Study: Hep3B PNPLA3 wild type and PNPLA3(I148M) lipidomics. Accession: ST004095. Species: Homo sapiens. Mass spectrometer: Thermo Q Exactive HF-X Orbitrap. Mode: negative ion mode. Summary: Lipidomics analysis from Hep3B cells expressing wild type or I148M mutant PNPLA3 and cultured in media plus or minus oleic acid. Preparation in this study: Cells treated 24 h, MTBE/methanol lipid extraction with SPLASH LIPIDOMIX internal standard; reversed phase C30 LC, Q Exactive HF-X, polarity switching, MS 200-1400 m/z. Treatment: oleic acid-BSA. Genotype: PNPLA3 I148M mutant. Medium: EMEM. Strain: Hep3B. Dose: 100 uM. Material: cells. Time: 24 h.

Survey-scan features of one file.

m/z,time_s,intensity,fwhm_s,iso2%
697.610,1045,2.5e5,6,-
1064.657,1045,1.2e5,15,-
1267.614,1045,4.2e4,16,-
826.633,1046,1.9e5,7,18
922.690,1046,4.9e4,24,-
862.654,1046,4.9e4,24,-
230.986,1046,4.1e4,35,-
710.627,1047,1.5e5,4,-
778.615,1047,1.1e5,5,-
668.621,1047,1.0e5,6,-
214.384,1047,7.5e4,15,-
509.494,1048,2.6e5,149,-
699.616,1048,4.5e4,7,-
1310.120,1049,4.1e5,6,47
1378.107,1049,1.2e5,8,45
738.583,1049,4.0e4,25,-
486.003,1050,4.1e4,29,-
662.610,1050,6.9e4,5,-
1290.152,1050,6.6e4,6,33
764.606,1050,4.5e4,10,-
694.635,1051,1.0e5,6,-
870.704,1052,1.3e5,6,-
214.380,1052,5.0e4,21,-
792.618,1054,4.3e4,4,-
866.665,1056,1.3e5,35,-
1046.773,1056,4.5e4,6,-
706.636,1057,2.9e5,6,18
774.623,1057,2.3e5,6,17
852.649,1059,1.6e5,7,-
814.636,1059,1.4e5,9,25
758.608,1059,8.9e4,8,-
763.602,1059,8.9e4,16,-
784.623,1060,1.5e5,8,-
710.622,1061,1.7e5,6,-
712.623,1061,6.5e4,7,-
834.628,1061,6.2e4,5,-
674.646,1061,5.5e4,4,-
737.642,1062,1.1e5,6,-
1006.785,1062,4.1e4,8,-
652.625,1063,3.4e5,6,11
720.613,1063,2.6e5,5,11
642.596,1063,4.2e4,5,-
762.627,1064,2.3e5,6,-
695.639,1064,2.1e5,6,-
1085.779,1064,7.1e4,9,-
682.636,1065,1.4e5,6,-
750.624,1065,1.3e5,6,-
864.649,1065,4.1e4,6,-
234.929,1066,9.2e4,171,-
985.748,1066,6.1e4,13,-
747.615,1067,1.6e5,14,-
786.638,1068,8.3e4,8,-
1079.751,1069,5.3e4,8,-
1105.767,1070,1.6e5,5,-
986.752,1071,4.4e4,8,-
523.509,1072,2.1e5,128,-
230.931,1072,8.7e4,84,-
792.619,1072,5.0e4,6,-
536.884,1072,4.6e4,16,-
242.994,1072,4.2e4,46,-
747.630,1073,2.7e5,4,-
854.664,1073,2.6e5,6,16
780.672,1073,1.5e5,5,-
214.381,1073,1.2e5,7,-
694.301,1073,7.8e4,5,-
1336.245,1073,6.2e4,4,-
762.238,1073,4.9e4,4,-
1007.898,1073,4.4e4,12,-
302.828,1073,4.2e4,5,-
236.930,1074,1.4e5,218,-
668.613,1074,6.1e4,5,-
498.153,1074,5.2e4,61,-
567.536,1074,5.0e4,95,-
741.569,1074,4.0e4,71,-
202.939,1075,8.8e4,56,-
656.885,1075,6.0e4,15,-
582.881,1075,5.7e4,34,-
884.721,1076,1.4e5,5,-
719.586,1076,1.0e5,130,-
1393.914,1076,6.3e4,22,-
233.930,1077,1.2e5,221,-
873.708,1078,2.3e5,21,20
682.637,1078,5.4e4,5,-
720.590,1078,5.4e4,76,-
802.633,1082,1.4e5,7,13
843.593,1083,1.3e5,35,-
896.636,1084,1.2e5,7,19
720.651,1085,1.5e5,6,-
788.639,1085,1.2e5,6,-
964.623,1085,6.1e4,7,-
1107.889,1086,4.2e4,9,-
788.545,1086,4.2e4,16,-
708.652,1087,1.1e5,7,-
776.639,1087,8.3e4,6,-
1039.903,1087,5.0e4,7,-
1343.902,1088,1.1e5,12,34
666.641,1090,1.2e5,5,-
696.652,1090,2.2e5,6,12
764.640,1090,1.5e5,5,-
734.629,1090,6.4e4,5,-
